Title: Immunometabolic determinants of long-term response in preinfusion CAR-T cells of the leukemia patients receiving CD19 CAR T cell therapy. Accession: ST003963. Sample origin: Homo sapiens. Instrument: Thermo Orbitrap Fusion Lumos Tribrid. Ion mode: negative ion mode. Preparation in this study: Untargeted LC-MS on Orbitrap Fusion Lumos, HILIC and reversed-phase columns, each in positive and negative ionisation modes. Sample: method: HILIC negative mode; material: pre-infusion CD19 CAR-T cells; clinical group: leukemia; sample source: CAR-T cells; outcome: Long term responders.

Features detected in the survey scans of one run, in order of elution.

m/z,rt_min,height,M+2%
201.6833,4.37,8.1e4,-
202.4718,4.37,5.8e4,-
248.0397,4.38,3.2e4,-
299.2590,4.38,3.0e4,-
94.9806,4.40,2.6e5,-
115.0400,4.41,3.0e5,-
202.0579,4.41,1.6e5,-
236.9711,4.41,1.6e5,-
116.9342,4.41,5.8e4,-
202.0435,4.41,5.2e4,-
764.5234,4.41,4.0e4,-
118.9182,4.42,2.1e5,-
166.0145,4.42,1.2e5,-
178.0510,4.42,8.0e4,-
242.1033,4.42,6.7e4,-
135.0506,4.42,6.4e4,-
767.5433,4.42,2.9e4,-
202.0963,4.43,1.6e5,-
255.9679,4.44,3.8e4,-
85.0062,4.44,3.2e4,-
202.0993,4.45,1.3e5,-
201.6857,4.45,1.0e5,-
112.9902,4.45,4.2e4,-
764.5513,4.45,3.3e4,-
267.0904,4.46,1.3e5,-
766.5400,4.46,7.2e4,-
115.0400,4.48,2.7e5,-
202.0450,4.48,7.2e4,-
202.4724,4.48,6.4e4,-
738.5088,4.48,3.2e4,-
116.9344,4.49,5.7e4,-
237.9504,4.49,4.0e4,-
124.9840,4.50,6.3e4,-
742.5403,4.50,5.9e4,-
326.1106,4.51,4.1e4,-
219.9771,4.51,3.7e4,-
740.5242,4.52,3.3e4,-
162.9561,4.52,2.9e4,-
115.0400,4.52,2.7e5,-
202.0580,4.52,1.5e5,-
178.2926,4.52,3.2e4,-
716.5247,4.53,3.3e4,-
121.0295,4.54,2.7e5,-
245.8946,4.54,4.1e4,-
146.9660,4.56,2.5e5,-
202.0451,4.57,5.0e4,-
244.0652,4.57,3.2e4,-
115.0400,4.58,2.7e5,-
202.4754,4.58,5.7e4,-
243.8992,4.59,9.7e4,-
154.0986,4.60,7.3e4,-
243.0620,4.62,2.2e5,-
116.9344,4.62,4.2e4,-
202.0384,4.63,3.0e4,-
225.9265,4.64,3.2e4,-
306.0577,4.65,2.1e5,-
202.0487,4.65,4.3e4,-
92.0254,4.66,1.2e5,-
279.0388,4.66,4.3e4,-
357.0550,4.66,3.5e4,-
197.0431,4.66,3.4e4,-
339.9272,4.66,3.2e4,-
202.0448,4.68,4.3e4,-
425.1235,4.71,7.2e4,-
112.9992,4.73,2.7e5,-
91.0301,4.75,1.3e5,-
687.5453,4.75,5.2e4,-
202.0351,4.75,3.3e4,-
761.5828,4.76,2.6e5,13
202.0549,4.76,7.6e4,-
764.5571,4.76,4.9e4,-
759.5675,4.76,3.1e4,-
733.5519,4.78,4.8e4,-
91.0301,4.81,1.3e5,-
278.0003,4.81,5.0e4,-
464.3144,4.81,4.3e4,-
235.9534,4.81,1.9e5,-
272.8830,4.81,7.8e4,-
165.0750,4.81,7.1e4,-
201.6859,4.81,5.0e4,-
436.2833,4.81,4.8e4,-
202.4761,4.82,4.7e4,-
500.2784,4.82,3.8e4,-
313.9309,4.83,9.9e4,-
112.9892,4.84,3.2e4,-
193.0701,4.86,1.7e5,-
202.0579,4.86,9.0e4,-
248.0799,4.87,4.3e4,-
480.3094,4.88,6.2e4,-
497.1667,4.88,3.4e4,-
582.3779,4.89,7.6e4,-
464.3147,4.90,5.2e4,-
112.9992,4.91,2.9e5,-
202.0897,4.91,2.2e5,-
201.6873,4.92,3.4e4,-
554.3463,4.93,1.2e5,-
202.0528,4.94,5.0e4,-
436.2831,4.94,3.9e4,-
112.9992,4.99,2.9e5,-
302.0547,4.99,5.1e4,-
398.1235,5.00,5.4e4,-
288.8985,5.00,3.0e4,-
202.0898,5.01,2.4e5,-
115.0400,5.03,2.8e5,-
336.8985,5.04,9.7e4,-
452.2782,5.04,3.4e4,-
300.9680,5.05,6.6e4,-
201.0260,5.05,5.3e4,-
243.8992,5.07,8.4e4,-
202.4756,5.07,4.1e4,-
257.9605,5.08,4.6e4,-
146.9660,5.09,2.5e5,-
197.8526,5.09,2.1e5,46
201.8486,5.09,4.0e4,-
154.9474,5.09,1.9e5,-
174.9546,5.09,5.6e4,-
370.8686,5.09,4.9e4,-
116.9345,5.09,3.8e4,-
178.9837,5.09,3.4e4,-
256.9609,5.10,3.4e5,-
196.9947,5.10,3.0e5,-
292.8913,5.10,2.0e5,-
310.9020,5.10,1.2e5,-
173.9575,5.10,8.7e4,-
292.9457,5.10,8.2e4,-
234.9214,5.10,8.2e4,-
314.9280,5.10,6.4e4,-
202.0536,5.10,6.1e4,-
254.9609,5.10,5.8e4,-
280.9973,5.10,4.8e4,-
258.9576,5.10,4.1e4,-
293.8909,5.10,4.1e4,-
245.8947,5.10,3.8e4,-
374.8947,5.10,3.6e4,-
195.8554,5.11,1.7e5,-
233.9241,5.11,1.0e5,-
197.9940,5.11,3.2e4,-
268.9420,5.11,3.0e4,-
232.9752,5.12,8.7e4,-
334.9384,5.12,8.0e4,-
316.9816,5.12,4.1e4,-
140.9863,5.12,3.3e4,-
202.0376,5.12,3.0e4,-
338.9639,5.12,3.0e4,-
166.1324,5.13,1.5e5,-
236.9528,5.13,7.5e4,-
115.0401,5.14,2.9e5,-
189.8580,5.14,1.2e5,-
214.8797,5.14,8.3e4,-
156.9908,5.14,6.0e4,-
258.9209,5.14,4.9e4,-
276.0657,5.14,4.1e4,-
194.9060,5.15,2.8e5,-
187.8611,5.15,2.2e5,-
315.8333,5.15,2.1e5,-
174.8285,5.15,1.5e5,-
177.9031,5.15,1.2e5,-
321.9035,5.15,8.2e4,-
216.8802,5.15,6.0e4,-
218.8765,5.15,4.8e4,-
195.9062,5.15,4.7e4,-
176.8259,5.15,4.6e4,-
225.9265,5.15,3.9e4,-
261.8922,5.16,3.2e5,-
213.8796,5.16,2.8e5,-
263.8892,5.16,2.0e5,-
317.8303,5.16,1.2e5,-
215.8767,5.16,1.1e5,-
169.8340,5.16,7.3e4,-
202.4735,5.16,7.0e4,-
234.8506,5.16,6.0e4,-
238.9127,5.16,5.2e4,-
167.8365,5.16,4.3e4,-
192.9587,5.16,4.2e4,-
198.9084,5.16,4.0e4,-
202.1096,5.16,3.8e4,-
301.8630,5.16,3.6e4,-
303.0509,5.16,3.5e4,-
223.8393,5.16,3.4e4,-
202.0485,5.16,3.4e4,-
219.8453,5.17,3.3e5,-
221.8423,5.17,2.0e5,-
256.8218,5.17,1.7e5,-
258.8188,5.17,1.6e5,-
202.0581,5.17,1.6e5,-
253.8266,5.17,1.5e5,-
119.9470,5.17,1.4e5,-
209.9487,5.17,1.3e5,-
166.0179,5.17,1.1e5,-
232.8536,5.17,1.1e5,-
261.8130,5.17,1.0e5,-
299.8660,5.17,9.5e4,-
171.8886,5.17,9.2e4,-
297.8689,5.17,9.0e4,-
191.8582,5.17,9.0e4,-
276.9778,5.17,8.5e4,-
252.9414,5.17,7.4e4,-
196.8772,5.17,5.9e4,-
202.0536,5.17,4.9e4,-
173.8857,5.17,4.8e4,-
